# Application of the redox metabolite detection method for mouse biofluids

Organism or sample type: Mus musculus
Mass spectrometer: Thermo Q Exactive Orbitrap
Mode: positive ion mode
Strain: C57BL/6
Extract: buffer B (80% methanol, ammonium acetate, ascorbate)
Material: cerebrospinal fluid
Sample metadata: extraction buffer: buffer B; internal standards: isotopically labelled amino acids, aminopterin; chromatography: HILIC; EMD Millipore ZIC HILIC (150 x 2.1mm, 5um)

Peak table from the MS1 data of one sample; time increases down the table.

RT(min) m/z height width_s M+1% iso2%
6.49 224.185 1.8e4 9 - -
6.52 266.074 1.0e5 23 - -
6.52 134.118 3.1e4 30 - -
6.52 183.102 2.6e4 109 - -
6.52 221.045 2.5e4 14 - -
6.52 539.162 2.3e4 12 - -
6.52 461.272 1.9e4 12 - -
6.52 142.134 1.9e4 15 - -
6.54 153.127 2.8e4 32 - -
6.54 127.112 2.5e4 26 - -
6.54 145.986 1.7e4 12 - -
6.57 205.137 2.9e4 80 - -
6.57 444.308 2.7e4 41 - -
6.57 127.087 2.4e4 18 - -
6.59 157.061 8.1e4 24 - -
6.59 214.191 3.1e4 41 - -
6.59 168.150 2.6e4 23 - -
6.59 794.721 2.3e4 9 - -
6.62 246.094 6.7e4 24 - -
6.62 91.054 2.0e4 29 - -
6.64 185.117 2.5e4 23 - -
6.64 346.310 2.4e4 27 - -
6.64 128.071 2.4e4 62 - -
6.64 439.382 2.0e4 15 - -
6.67 174.998 3.5e4 20 - -
6.67 337.143 2.6e4 14 - -
6.69 217.068 1.0e5 21 - -
6.69 205.118 3.0e4 17 - -
6.69 236.059 3.0e4 56 - -
6.69 183.149 2.9e4 17 - -
6.69 226.097 2.6e4 110 - -
6.69 410.186 2.2e4 17 - -
6.69 376.305 1.5e4 14 - -
6.72 267.058 6.7e4 21 - -
6.72 238.180 2.8e4 47 - -
6.72 200.201 2.5e4 24 - -
6.72 382.876 1.9e4 12 - -
6.75 274.910 2.8e4 35 - -
6.75 118.068 2.6e4 72 - -
6.75 522.383 1.7e4 12 - -
